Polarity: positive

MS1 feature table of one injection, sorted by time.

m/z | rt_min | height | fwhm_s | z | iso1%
394.984 | 1.88 | 3.0e0 | 2 | - | -
113.966 | 1.89 | 3.9e1 | 7 | - | -
485.119 | 1.89 | 2.8e1 | 4 | - | -
217.958 | 1.89 | 2.3e1 | 4 | - | -
199.947 | 1.90 | 1.5e1 | 3 | - | -
231.976 | 1.90 | 6.1e0 | 3 | - | -
430.162 | 1.92 | 7.8e0 | 5 | - | -
145.020 | 1.93 | 1.3e1 | 4 | - | -
114.979 | 1.93 | 1.2e1 | 5 | - | -
115.966 | 1.93 | 7.8e0 | 3 | - | -
262.051 | 1.94 | 6.1e0 | 5 | - | -
149.958 | 1.94 | 3.0e0 | 6 | - | -
247.131 | 1.99 | 2.3e1 | 2 | - | -
104.110 | 2.00 | 4.1e0 | 3 | - | -
158.004 | 2.00 | 1.4e1 | 6 | - | -
117.938 | 2.00 | 7.1e0 | 7 | - | -
631.237 | 2.00 | 5.1e0 | 2 | - | -
189.971 | 2.00 | 2.0e0 | 5 | - | -
116.074 | 2.03 | 2.2e1 | 4 | - | -
182.975 | 2.04 | 5.1e0 | 4 | - | -
115.960 | 2.05 | 3.0e0 | 5 | - | -
114.967 | 2.06 | 9.1e0 | 4 | - | -
193.060 | 2.08 | 3.8e0 | 4 | - | -
130.967 | 2.09 | 2.8e1 | 3 | - | -
241.159 | 2.09 | 1.5e1 | 6 | - | -
435.209 | 2.09 | 3.0e0 | 4 | - | -
261.153 | 2.10 | 2.5e1 | 2 | - | -
171.154 | 2.10 | 2.0e0 | 5 | - | -
112.953 | 2.11 | 4.2e0 | 4 | - | -
166.080 | 2.11 | 4.1e0 | 4 | - | -
165.052 | 2.11 | 3.0e0 | 3 | - | -
146.973 | 2.11 | 3.0e0 | 5 | - | -
186.964 | 2.12 | 2.4e1 | 5 | - | -
102.091 | 2.12 | 5.1e0 | 4 | - | -
165.052 | 2.13 | 3.0e0 | 3 | - | -
210.927 | 2.14 | 3.0e0 | 5 | - | -
241.886 | 2.15 | 3.0e0 | 5 | - | -
130.052 | 2.16 | 6.0e0 | 5 | - | -
130.006 | 2.16 | 6.1e0 | 5 | - | -
114.969 | 2.17 | 1.2e1 | 4 | - | -
111.023 | 2.18 | 1.3e1 | 3 | - | -
112.011 | 2.18 | 8.1e0 | 4 | - | -
112.958 | 2.19 | 8.1e0 | 6 | - | -
184.976 | 2.19 | 6.2e0 | 4 | - | -
110.019 | 2.20 | 6.1e0 | 6 | - | -
464.159 | 2.20 | 3.0e0 | 3 | - | -
156.975 | 2.21 | 7.1e0 | 7 | - | -
128.956 | 2.22 | 3.4e1 | 17 | - | -
114.974 | 2.23 | 1.3e1 | 5 | - | -
132.104 | 2.25 | 5.7e0 | 3 | - | -
137.056 | 2.25 | 3.0e0 | 5 | - | -
145.935 | 2.26 | 1.3e1 | 3 | - | -
143.030 | 2.26 | 5.2e0 | 2 | - | -
130.015 | 2.26 | 5.1e0 | 5 | - | -
253.120 | 2.27 | 7.7e0 | 5 | - | -
100.514 | 2.27 | 4.1e0 | 6 | - | -
239.106 | 2.27 | 1.2e1 | 3 | - | -
330.116 | 2.28 | 4.5e0 | 3 | - | -
137.964 | 2.28 | 4.1e0 | 7 | - | -
147.089 | 2.28 | 2.0e0 | 6 | - | -
182.087 | 2.31 | 3.9e0 | 5 | - | -
117.947 | 2.34 | 1.1e1 | 4 | - | -
102.095 | 2.34 | 7.1e0 | 4 | - | -
112.965 | 2.35 | 7.1e0 | 10 | - | -
204.097 | 2.35 | 2.0e0 | 3 | - | -
117.942 | 2.36 | 8.1e0 | 4 | - | -
210.945 | 2.36 | 2.0e0 | 5 | - | -
186.960 | 2.37 | 2.4e1 | 8 | - | -
114.967 | 2.37 | 1.0e1 | 4 | - | -
139.029 | 2.37 | 5.1e0 | 6 | - | -
175.057 | 2.37 | 3.0e0 | 3 | - | -
258.878 | 2.38 | 3.0e0 | 5 | - | -
111.515 | 2.38 | 2.0e0 | 4 | - | -
111.020 | 2.39 | 1.6e1 | 8 | - | -
130.013 | 2.39 | 5.1e0 | 5 | - | -
350.087 | 2.40 | 9.1e0 | 3 | - | -
115.963 | 2.42 | 9.1e0 | 2 | - | -
154.997 | 2.44 | 9.1e0 | 5 | - | -
178.997 | 2.44 | 6.1e0 | 5 | - | -
143.071 | 2.44 | 1.1e1 | 3 | - | -
116.972 | 2.44 | 3.0e0 | 4 | - | -
111.970 | 2.44 | 3.0e0 | 4 | - | -
187.065 | 2.45 | 1.2e1 | 3 | - | -
156.966 | 2.45 | 7.1e0 | 3 | - | -
110.022 | 2.45 | 6.1e0 | 6 | - | -
145.930 | 2.46 | 1.3e1 | 8 | - | -
117.935 | 2.46 | 5.0e0 | 3 | - | -
348.080 | 2.46 | 3.0e0 | 4 | - | -
244.080 | 2.46 | 2.0e0 | 4 | - | -
102.020 | 2.49 | 8.1e0 | 4 | - | -
127.971 | 2.49 | 3.0e0 | 3 | - | -
111.978 | 2.50 | 9.0e0 | 5 | - | -
279.107 | 2.51 | 6.1e0 | 5 | - | -
116.971 | 2.53 | 3.0e0 | 3 | - | -
142.971 | 2.54 | 4.6e0 | 4 | - | -
103.049 | 2.55 | 1.2e1 | 5 | - | -
158.007 | 2.56 | 1.7e1 | 6 | - | -
338.109 | 2.57 | 2.2e1 | 5 | - | -
137.062 | 2.58 | 2.6e1 | 4 | - | -
156.965 | 2.58 | 7.1e0 | 3 | - | -
128.958 | 2.59 | 3.6e1 | 6 | - | -
202.957 | 2.59 | 5.1e0 | 2 | - | -
112.014 | 2.60 | 1.2e1 | 3 | - | -
143.051 | 2.60 | 3.0e0 | 4 | - | -
185.123 | 2.60 | 2.0e0 | 4 | - | -
102.019 | 2.61 | 9.1e0 | 3 | - | -
145.936 | 2.63 | 7.3e0 | 5 | - | -
308.100 | 2.64 | 3.5e1 | 3 | - | -
128.954 | 2.64 | 3.1e1 | 11 | - | -
155.035 | 2.66 | 2.7e1 | 2 | - | -
289.117 | 2.66 | 3.0e0 | 3 | - | -
114.978 | 2.68 | 1.1e1 | 7 | - | -
139.039 | 2.68 | 6.3e0 | 6 | - | -
422.164 | 2.71 | 3.7e1 | 3 | - | -
149.031 | 2.71 | 4.1e0 | 3 | - | -
102.040 | 2.71 | 4.1e0 | 8 | - | -
126.962 | 2.71 | 3.0e0 | 4 | - | -
116.068 | 2.72 | 6.0e0 | 3 | - | -
111.021 | 2.73 | 2.3e1 | 4 | - | -
100.509 | 2.74 | 9.1e0 | 3 | - | -
182.965 | 2.74 | 9.1e0 | 6 | - | -
172.004 | 2.74 | 8.0e0 | 3 | - | -
116.075 | 2.74 | 4.1e0 | 6 | - | -
154.969 | 2.75 | 6.1e0 | 4 | - | -
184.984 | 2.76 | 8.1e0 | 2 | - | -
149.948 | 2.77 | 4.1e0 | 4 | - | -
111.986 | 2.78 | 1.5e1 | 5 | - | -
516.226 | 2.79 | 1.0e1 | 2 | - | -
193.931 | 2.79 | 4.1e0 | 5 | - | -
307.083 | 2.82 | 5.1e0 | 4 | - | -
112.015 | 2.82 | 9.1e0 | 20 | - | -
140.959 | 2.83 | 4.1e0 | 7 | - | -
115.973 | 2.84 | 7.1e0 | 4 | - | -
103.046 | 2.84 | 6.1e0 | 5 | - | -
247.111 | 2.84 | 2.0e0 | 4 | - | -
331.001 | 2.85 | 1.4e1 | 5 | - | -
159.032 | 2.86 | 2.9e1 | 2 | - | -
231.978 | 2.86 | 8.1e0 | 5 | - | -
186.959 | 2.88 | 2.5e1 | 9 | - | -
112.967 | 2.89 | 7.1e0 | 5 | - | -
231.181 | 2.90 | 1.6e1 | 3 | - | -
114.975 | 2.90 | 1.3e1 | 3 | - | -
100.507 | 2.90 | 5.1e0 | 4 | - | -
142.960 | 2.93 | 4.1e0 | 7 | - | -
342.221 | 2.93 | 3.7e1 | 3 | - | -
135.105 | 2.93 | 1.8e1 | 3 | - | -
144.975 | 2.93 | 3.0e0 | 3 | - | -
102.092 | 2.95 | 6.1e0 | 8 | - | -
129.953 | 2.95 | 3.0e0 | 5 | - | -
155.005 | 2.96 | 8.3e0 | 8 | - | -
235.164 | 2.96 | 2.0e0 | 5 | - | -
112.963 | 2.97 | 1.2e1 | 2 | - | -
139.989 | 2.97 | 8.4e0 | 6 | - | -
415.244 | 2.98 | 2.0e0 | 3 | - | -
116.072 | 2.99 | 5.1e0 | 4 | - | -
186.963 | 2.99 | 2.7e1 | 8 | - | -
154.991 | 2.99 | 5.1e0 | 4 | - | -
185.990 | 3.01 | 5.1e0 | 3 | - | -
102.017 | 3.02 | 7.4e0 | 7 | - | -
210.928 | 3.02 | 3.0e0 | 4 | - | -
115.971 | 3.04 | 9.1e0 | 4 | - | -
145.082 | 3.04 | 3.0e0 | 3 | - | -
101.967 | 3.05 | 2.0e0 | 4 | - | -
195.927 | 3.06 | 3.0e0 | 5 | - | -
117.938 | 3.08 | 5.1e0 | 4 | - | -
154.995 | 3.10 | 9.1e0 | 7 | - | -
186.960 | 3.10 | 2.0e1 | 4 | - | -
100.010 | 3.10 | 3.0e0 | 3 | - | -
115.967 | 3.11 | 1.1e1 | 4 | - | -
127.042 | 3.11 | 4.1e0 | 5 | - | -
143.965 | 3.12 | 5.3e0 | 5 | - | -
112.017 | 3.13 | 9.1e0 | 4 | - | -
102.012 | 3.15 | 4.8e0 | 5 | - | -
150.061 | 3.15 | 2.0e0 | 4 | - | -
131.963 | 3.16 | 4.1e0 | 2 | - | -
125.964 | 3.18 | 2.0e0 | 4 | - | -
236.950 | 3.19 | 5.1e0 | 4 | - | -
146.067 | 3.20 | 7.1e0 | 4 | - | -
217.113 | 3.20 | 3.0e0 | 3 | - | -
158.008 | 3.21 | 1.5e1 | 6 | - | -
114.972 | 3.22 | 7.1e0 | 4 | - | -
249.081 | 3.23 | 2.2e1 | 4 | - | -
267.143 | 3.25 | 1.7e1 | 3 | - | -
110.024 | 3.25 | 6.2e0 | 3 | - | -
169.983 | 3.26 | 1.2e1 | 2 | - | -
100.512 | 3.26 | 7.1e0 | 15 | - | -
160.967 | 3.26 | 2.0e0 | 5 | - | -
186.958 | 3.26 | 2.6e1 | 4 | - | -
141.965 | 3.28 | 3.7e1 | 7 | - | -
171.146 | 3.28 | 3.0e0 | 2 | - | -
102.016 | 3.29 | 6.5e0 | 4 | - | -
128.956 | 3.30 | 3.7e1 | 17 | - | -
102.096 | 3.30 | 4.1e0 | 3 | - | -
171.071 | 3.32 | 1.7e1 | 4 | - | -
111.980 | 3.32 | 1.2e1 | 9 | - | -
153.008 | 3.33 | 2.0e0 | 5 | - | -
158.009 | 3.34 | 1.7e1 | 10 | - | -
114.978 | 3.34 | 1.0e1 | 4 | - | -
263.147 | 3.36 | 1.3e1 | 3 | - | -
171.152 | 3.36 | 5.1e0 | 4 | - | -
